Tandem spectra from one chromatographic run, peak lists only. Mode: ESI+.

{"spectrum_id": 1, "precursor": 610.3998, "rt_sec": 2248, "peak_list": [[281.055, 585], [355.069, 10000], [371.096, 651], [425.404, 1509], [577.191, 525], [592.419, 4458], [593.253, 858]]}

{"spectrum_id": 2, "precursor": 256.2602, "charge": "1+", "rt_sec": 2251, "peak_list": [[124.080, 657], [136.062, 654], [144.116, 438], [149.980, 934], [153.101, 484], [156.976, 547], [158.995, 447], [168.025, 420], [175.020, 530], [179.029, 668], [186.161, 720], [197.198, 550], [199.124, 894], [206.012, 463], [212.005, 597], [214.069, 442], [220.256, 1853], [221.087, 1252], [238.186, 10000], [239.121, 7700], [240.063, 469]]}

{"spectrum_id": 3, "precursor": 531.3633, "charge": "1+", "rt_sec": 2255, "peak_list": [[197.110, 953], [218.172, 508], [230.084, 1037], [235.098, 561], [257.244, 710], [277.219, 467], [302.126, 1218], [307.286, 1190], [309.216, 818], [378.943, 457], [385.274, 1006], [417.275, 956], [431.166, 1044], [443.294, 762], [446.151, 2659], [446.937, 850], [457.016, 1065], [468.413, 554], [471.414, 5000], [472.501, 1373], [473.268, 1313], [487.388, 2433], [488.735, 2571], [495.269, 2001], [496.461, 622], [513.429, 10000], [514.322, 1826], [522.874, 605]]}

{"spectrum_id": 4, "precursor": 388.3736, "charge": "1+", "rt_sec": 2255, "peak_list": [[91.053, 5068], [97.047, 1700], [119.084, 4712], [128.952, 2591], [133.084, 10000], [133.099, 2150], [177.109, 4041], [186.112, 1568], [221.131, 1797], [296.327, 8100], [328.955, 3303], [329.957, 2409]]}

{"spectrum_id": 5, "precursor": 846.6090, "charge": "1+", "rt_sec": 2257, "peak_list": [[520.479, 688], [639.717, 666], [659.711, 555], [661.732, 10000], [666.400, 1024], [722.808, 736], [726.626, 614], [749.016, 548], [759.641, 862], [761.769, 610], [784.857, 651], [787.529, 6089], [788.429, 978], [803.629, 673], [810.864, 764], [811.581, 767], [828.669, 2839], [829.802, 973], [832.014, 477]]}

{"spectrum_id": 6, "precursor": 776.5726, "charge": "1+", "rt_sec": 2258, "peak_list": [[183.990, 9331], [185.065, 1219], [223.006, 598], [281.765, 652], [311.240, 1433], [385.065, 779], [444.316, 565], [458.287, 673], [463.259, 584], [465.293, 540], [475.262, 683], [496.491, 691], [537.432, 922], [552.492, 602], [591.636, 2849], [636.466, 447], [643.417, 1186], [652.652, 955], [700.555, 679], [706.353, 610], [715.399, 470], [716.413, 699], [717.462, 1110], [733.675, 1415], [740.399, 751], [758.516, 10000], [759.625, 1036], [761.615, 453]]}

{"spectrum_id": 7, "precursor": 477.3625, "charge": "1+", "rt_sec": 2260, "peak_list": [[163.075, 425], [176.987, 610], [268.279, 995], [270.999, 635], [276.182, 840], [292.240, 1004], [301.325, 497], [329.285, 703], [340.373, 486], [357.032, 451], [365.164, 939], [379.347, 1863], [387.444, 609], [388.785, 869], [392.949, 1847], [404.434, 1160], [414.179, 536], [415.259, 516], [417.350, 1202], [418.263, 1149], [418.936, 859], [433.179, 1708], [441.082, 649], [442.214, 1204], [448.436, 978], [449.248, 464], [459.421, 10000], [460.330, 5762]]}

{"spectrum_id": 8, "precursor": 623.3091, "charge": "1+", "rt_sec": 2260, "peak_list": [[147.114, 176], [148.118, 95], [189.161, 58], [190.165, 62], [223.048, 51], [244.993, 127], [245.996, 56], [246.999, 52], [296.109, 73], [377.087, 75], [378.089, 136], [379.091, 111], [433.147, 375], [434.151, 1129], [435.153, 1171], [511.184, 53], [567.247, 68], [623.307, 10000]]}

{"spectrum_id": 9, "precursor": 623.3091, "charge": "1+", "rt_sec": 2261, "peak_list": [[242.104, 405], [271.174, 442], [272.234, 702], [273.225, 452], [335.082, 570], [336.146, 802], [337.159, 790], [433.171, 472], [434.148, 1395], [435.172, 1305], [510.214, 1402], [511.190, 3213], [566.276, 2117], [567.248, 10000]]}

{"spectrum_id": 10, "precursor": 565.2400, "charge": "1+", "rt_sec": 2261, "peak_list": [[104.106, 436], [159.078, 1376], [175.013, 462], [193.038, 685], [213.160, 910], [215.140, 4082], [223.048, 7759], [241.059, 919], [243.171, 832], [271.202, 4697], [279.110, 6562], [297.120, 1008], [335.172, 2434], [377.086, 1472], [397.054, 1361], [453.116, 6426], [509.177, 10000], [565.238, 4006]]}

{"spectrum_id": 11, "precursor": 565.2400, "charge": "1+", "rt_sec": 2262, "peak_list": [[271.176, 1091], [279.026, 671], [335.122, 1924], [453.091, 626], [509.190, 10000]]}

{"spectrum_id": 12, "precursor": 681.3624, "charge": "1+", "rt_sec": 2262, "peak_list": [[221.121, 1706], [251.181, 1042], [263.274, 1010], [323.284, 859], [332.256, 1745], [439.407, 1079], [506.533, 1122], [508.126, 1749], [519.598, 2705], [530.540, 1689], [538.262, 1937], [566.288, 1295], [577.502, 3349], [597.054, 1333], [619.393, 1249], [621.464, 5703], [622.427, 3315], [624.324, 1668], [625.652, 1552], [633.346, 1014], [635.269, 1199], [636.507, 2545], [637.544, 4119], [639.302, 941], [643.336, 886], [654.305, 1706], [659.451, 1611], [663.568, 10000]]}

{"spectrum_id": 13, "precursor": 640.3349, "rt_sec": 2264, "peak_list": [[584.329, 1072], [622.552, 1296], [623.385, 10000]]}

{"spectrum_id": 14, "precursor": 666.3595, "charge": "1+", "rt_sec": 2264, "peak_list": [[223.049, 527], [271.202, 790], [279.111, 1088], [335.173, 1082], [433.148, 835], [453.116, 1088], [509.178, 4468], [565.239, 1259], [621.301, 10000]]}

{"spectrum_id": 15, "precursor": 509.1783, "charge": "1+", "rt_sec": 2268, "peak_list": [[175.013, 448], [223.049, 10000], [241.059, 1697], [279.111, 2195], [297.122, 1182], [397.055, 1671], [453.117, 3757], [509.179, 2142]]}

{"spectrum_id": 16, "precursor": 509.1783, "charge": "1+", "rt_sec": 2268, "peak_list": [[222.990, 1182], [279.091, 856], [397.078, 480], [453.100, 10000]]}

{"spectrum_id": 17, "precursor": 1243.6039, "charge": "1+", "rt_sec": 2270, "peak_list": [[433.206, 605], [511.420, 423], [621.347, 10000], [622.401, 8955], [623.434, 2898], [1049.615, 524], [1187.881, 629], [1198.911, 585], [1202.155, 715], [1226.922, 457]]}

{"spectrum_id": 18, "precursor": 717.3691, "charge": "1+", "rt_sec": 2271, "peak_list": [[264.134, 1260], [389.293, 3404], [447.072, 2093], [467.466, 1549], [482.162, 2126], [486.960, 4559], [489.056, 3968], [495.694, 1591], [503.507, 4110], [571.129, 3907], [594.050, 2767], [614.128, 2107], [618.510, 1594], [619.622, 8275], [620.761, 3539], [621.522, 3355], [635.213, 4647], [644.470, 4154], [654.468, 5642], [659.196, 4451], [661.789, 1903], [673.306, 4382], [675.429, 10000], [698.072, 2456], [699.402, 1525], [700.538, 4520], [702.703, 4787]]}

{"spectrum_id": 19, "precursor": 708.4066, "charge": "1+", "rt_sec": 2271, "peak_list": [[184.070, 10000], [185.073, 1538], [204.103, 437], [207.944, 449], [232.135, 410], [233.788, 537], [239.936, 471], [271.199, 495], [312.120, 402], [474.002, 424], [509.176, 1324], [557.357, 405], [621.299, 4966], [624.392, 418], [699.057, 471]]}

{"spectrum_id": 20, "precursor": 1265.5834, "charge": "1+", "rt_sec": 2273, "peak_list": [[643.322, 5396], [644.308, 10000], [645.285, 6538]]}

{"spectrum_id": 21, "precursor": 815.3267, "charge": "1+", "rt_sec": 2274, "peak_list": [[339.999, 10000], [430.941, 808], [487.269, 879], [496.299, 1423], [505.391, 2782], [619.948, 1550], [643.508, 3288], [660.213, 4032], [711.317, 2861], [755.184, 1856], [773.228, 1540]]}

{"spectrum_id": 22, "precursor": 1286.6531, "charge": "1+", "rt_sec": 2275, "peak_list": [[344.300, 891], [515.436, 1961], [608.999, 1267], [677.268, 1821], [1057.138, 6659], [1199.580, 7236], [1223.136, 9933], [1250.270, 6459], [1251.123, 4953], [1254.746, 7897], [1263.339, 2487], [1268.837, 2692], [1269.479, 10000]]}

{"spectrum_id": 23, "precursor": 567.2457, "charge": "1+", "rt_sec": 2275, "peak_list": [[147.114, 553], [148.117, 300], [150.903, 306], [159.078, 853], [160.080, 505], [215.139, 900], [216.144, 1089], [217.147, 552], [223.049, 1802], [224.052, 1545], [225.054, 591], [271.201, 856], [272.206, 932], [273.209, 1288], [279.110, 1442], [280.114, 1556], [281.116, 923], [337.178, 336], [377.086, 1049], [378.089, 2250], [379.090, 2111], [398.055, 313], [453.091, 343], [454.119, 961], [455.121, 2087], [510.176, 1292], [511.182, 3806], [567.245, 10000]]}

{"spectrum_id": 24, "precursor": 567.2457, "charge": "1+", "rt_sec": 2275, "peak_list": [[273.201, 449], [335.163, 483], [336.132, 859], [337.152, 645], [454.299, 409], [510.174, 2186], [511.211, 10000]]}

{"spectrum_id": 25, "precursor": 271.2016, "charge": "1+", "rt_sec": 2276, "peak_list": [[159.141, 2473], [215.175, 10000]]}

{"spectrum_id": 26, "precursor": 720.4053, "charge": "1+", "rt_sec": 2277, "peak_list": [[183.974, 1693], [357.235, 413], [368.065, 212], [401.333, 359], [479.347, 577], [480.340, 351], [514.180, 560], [515.146, 858], [519.007, 1039], [534.226, 483], [547.005, 407], [563.209, 1059], [614.790, 299], [619.610, 676], [621.290, 2316], [646.634, 518], [661.454, 1395], [665.293, 744], [677.565, 1066], [702.620, 598], [703.373, 1014], [720.402, 10000]]}

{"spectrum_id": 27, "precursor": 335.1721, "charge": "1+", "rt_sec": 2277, "peak_list": [[159.078, 153], [193.038, 126], [197.130, 59], [205.038, 116], [213.161, 84], [215.140, 285], [223.048, 1125], [231.171, 87], [239.080, 54], [243.171, 792], [265.131, 160], [269.186, 87], [271.202, 659], [277.131, 165], [279.110, 1320], [281.126, 185], [283.142, 784], [295.141, 576], [335.172, 10000]]}

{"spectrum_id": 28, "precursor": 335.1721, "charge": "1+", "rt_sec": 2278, "peak_list": [[205.055, 426], [213.152, 679], [223.070, 3403], [243.120, 5771], [271.181, 5020], [277.127, 2167], [279.161, 10000], [281.091, 813]]}

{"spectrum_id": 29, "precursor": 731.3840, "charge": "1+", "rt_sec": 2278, "peak_list": [[111.054, 1171], [111.090, 2352], [131.091, 446], [184.070, 10000], [185.074, 1146], [234.240, 521], [252.924, 624], [286.067, 459], [352.730, 497], [407.138, 472], [444.150, 404], [449.107, 444], [509.177, 562], [514.478, 448], [553.751, 461], [592.499, 590], [621.306, 834], [643.280, 2664], [668.237, 499], [717.863, 518]]}

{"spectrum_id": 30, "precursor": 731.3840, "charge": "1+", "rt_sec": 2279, "peak_list": [[185.064, 1107], [366.344, 1397], [411.248, 1026], [447.323, 2042], [464.030, 1129], [621.709, 1240], [643.879, 3649], [688.281, 2517], [702.184, 6564], [709.310, 3215], [713.669, 2481], [714.540, 10000]]}

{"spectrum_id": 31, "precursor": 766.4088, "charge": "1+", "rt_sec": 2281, "peak_list": [[128.105, 10000], [146.115, 4756], [184.070, 8364]]}

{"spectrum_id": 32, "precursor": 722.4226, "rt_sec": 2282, "peak_list": [[100.111, 8452], [101.114, 2610], [102.090, 5532], [102.126, 4131], [184.071, 10000], [185.075, 1462], [623.304, 421]]}

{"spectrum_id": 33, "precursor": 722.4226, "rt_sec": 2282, "peak_list": [[255.115, 1399], [328.171, 1506], [331.389, 2731], [402.340, 845], [405.197, 2528], [429.196, 1063], [465.496, 1665], [468.523, 1194], [491.384, 921], [496.152, 3556], [516.268, 2497], [559.586, 1432], [581.297, 3375], [625.544, 10000], [664.363, 2835], [666.124, 3517], [667.320, 972], [694.424, 6190], [697.659, 871], [703.371, 941], [705.090, 4303], [706.217, 2909], [716.854, 1758]]}

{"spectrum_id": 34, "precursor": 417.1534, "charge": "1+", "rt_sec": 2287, "peak_list": [[91.053, 90], [117.008, 254], [147.018, 444], [147.115, 1165], [159.018, 93], [159.078, 93], [161.130, 123], [165.029, 440], [189.161, 198], [210.989, 194], [215.080, 124], [215.140, 304], [223.049, 348], [228.999, 1766], [271.201, 90], [279.110, 378], [305.030, 478], [361.091, 1071], [417.153, 10000]]}

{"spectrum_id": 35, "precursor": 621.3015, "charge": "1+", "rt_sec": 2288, "peak_list": [[147.115, 327], [159.078, 354], [193.039, 276], [213.161, 368], [215.140, 1151], [223.049, 1514], [241.059, 155], [241.191, 186], [243.171, 294], [244.994, 219], [271.202, 1919], [279.111, 2109], [297.121, 190], [321.024, 173], [335.173, 1273], [377.087, 415], [397.054, 225], [433.148, 2537], [453.117, 1721], [509.178, 3843], [565.239, 417], [621.301, 10000]]}

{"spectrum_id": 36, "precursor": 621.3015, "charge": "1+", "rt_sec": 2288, "peak_list": [[241.152, 717], [271.167, 1170], [279.096, 519], [335.144, 1833], [433.176, 952], [509.200, 3936], [565.249, 10000]]}

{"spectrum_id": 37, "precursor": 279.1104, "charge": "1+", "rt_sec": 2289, "peak_list": [[187.080, 470], [197.221, 794], [205.065, 1429], [215.094, 1292], [223.076, 10000], [261.215, 978]]}

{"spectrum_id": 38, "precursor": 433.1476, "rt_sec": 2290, "peak_list": [[91.053, 161], [98.983, 500], [147.115, 2120], [151.013, 194], [159.078, 157], [161.130, 241], [163.013, 274], [189.161, 228], [215.140, 399], [223.049, 645], [226.984, 188], [244.994, 3618], [279.111, 448], [321.024, 1310], [377.087, 1891], [433.148, 10000]]}

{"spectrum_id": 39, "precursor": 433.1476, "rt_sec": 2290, "peak_list": [[215.156, 685], [223.017, 1079], [244.919, 1506], [279.147, 2278], [321.175, 3484], [377.031, 10000]]}

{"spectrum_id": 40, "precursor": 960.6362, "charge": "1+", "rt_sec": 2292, "peak_list": [[469.192, 2313], [530.289, 1218], [566.280, 2626], [621.354, 5622], [622.468, 10000], [623.500, 7895], [677.370, 2268], [770.766, 3287], [845.017, 689], [849.198, 3467], [856.724, 1501], [885.187, 883], [900.830, 627], [914.493, 7693], [942.902, 5340]]}

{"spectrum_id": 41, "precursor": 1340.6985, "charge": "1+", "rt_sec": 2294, "peak_list": [[371.172, 504], [491.259, 565], [613.105, 468], [659.985, 605], [665.446, 523], [719.322, 9683], [720.399, 10000], [721.211, 1082], [844.357, 537], [919.883, 429], [1134.755, 429], [1257.393, 1313], [1290.923, 473], [1296.998, 439], [1315.745, 837], [1323.678, 591]]}

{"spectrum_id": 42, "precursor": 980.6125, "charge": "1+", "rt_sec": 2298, "peak_list": [[226.980, 1677], [355.082, 2397], [511.710, 936], [643.575, 10000], [660.408, 1648], [686.308, 1323], [700.490, 3067], [728.852, 1069], [737.245, 1674], [794.803, 1307], [845.254, 3615], [881.567, 2293], [890.494, 803], [895.283, 618], [900.320, 1911], [921.732, 2195], [932.158, 5978], [933.392, 3774], [935.154, 793], [937.241, 2317], [944.875, 1401], [951.020, 2304], [961.746, 2520], [962.622, 3625]]}

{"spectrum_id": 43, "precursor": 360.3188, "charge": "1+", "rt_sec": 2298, "peak_list": [[147.112, 747], [164.996, 596], [211.099, 927], [223.054, 1426], [225.020, 600], [229.009, 815], [279.292, 594], [305.086, 10000], [343.178, 793]]}

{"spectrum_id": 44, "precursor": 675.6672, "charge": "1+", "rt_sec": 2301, "peak_list": [[251.148, 7467], [427.315, 2508], [433.450, 2998], [478.285, 2568], [572.159, 5925], [589.463, 10000], [590.234, 9770], [618.026, 7307], [619.235, 6649], [620.360, 9194], [631.993, 9753], [645.229, 1607], [646.512, 6813], [658.377, 6949], [664.941, 5156]]}

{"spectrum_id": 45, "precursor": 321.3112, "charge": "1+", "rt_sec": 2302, "peak_list": [[95.084, 995], [97.064, 183], [97.100, 1121], [107.084, 153], [109.100, 862], [111.079, 230], [111.115, 783], [121.100, 385], [123.115, 570], [125.094, 117], [125.131, 260], [135.115, 473], [137.131, 307], [139.110, 110], [147.018, 126], [149.130, 467], [151.146, 171], [163.146, 282], [175.013, 108], [177.161, 167], [191.176, 103], [205.192, 98], [223.049, 265], [233.223, 124], [241.059, 109], [247.239, 105], [303.301, 1833], [321.311, 10000]]}

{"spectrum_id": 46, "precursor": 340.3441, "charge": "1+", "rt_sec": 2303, "peak_list": [[305.278, 6182], [322.319, 454], [323.328, 10000]]}

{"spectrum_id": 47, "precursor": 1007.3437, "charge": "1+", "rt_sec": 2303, "peak_list": [[315.053, 1849], [333.063, 1122], [463.043, 3171], [479.074, 10000], [481.053, 419], [497.084, 1155], [895.221, 1792]]}

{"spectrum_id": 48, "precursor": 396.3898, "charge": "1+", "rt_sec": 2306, "peak_list": [[159.078, 1235], [175.013, 658], [205.038, 470], [223.048, 10000], [239.043, 509], [241.059, 3684]]}

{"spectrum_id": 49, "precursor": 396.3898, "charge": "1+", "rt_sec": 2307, "peak_list": [[174.970, 451], [211.015, 464], [223.082, 10000], [241.041, 1268], [311.134, 407], [360.409, 441], [379.237, 1434]]}

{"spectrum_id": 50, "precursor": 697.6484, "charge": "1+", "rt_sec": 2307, "peak_list": [[362.374, 1519], [390.125, 1347], [408.381, 1186], [473.579, 1507], [510.872, 1662], [518.481, 1172], [546.409, 2752], [553.538, 1338], [557.191, 1950], [561.660, 2670], [577.953, 5663], [589.638, 1691], [599.701, 10000], [612.080, 1566], [617.149, 2418], [621.117, 1308], [622.547, 1898], [625.987, 1590], [633.028, 1361], [638.382, 6287], [640.186, 1615], [641.243, 7810], [644.292, 1532], [655.429, 1113], [660.959, 1597], [661.816, 2610], [679.336, 5627], [680.580, 6671]]}

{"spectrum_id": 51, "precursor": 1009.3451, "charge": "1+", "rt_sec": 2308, "peak_list": [[465.041, 464], [479.073, 798], [480.077, 1085], [481.072, 7070], [499.083, 762], [896.220, 591], [897.219, 10000]]}

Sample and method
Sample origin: Homo sapiens
MS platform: LTQ Orbitrap Velos
Treatment: mock infection
Strain: Calu-3
Material: cultured lung cells, lipid extract
Method: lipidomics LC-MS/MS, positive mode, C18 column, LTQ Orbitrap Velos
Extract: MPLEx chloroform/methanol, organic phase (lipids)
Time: 0 h
Dataset: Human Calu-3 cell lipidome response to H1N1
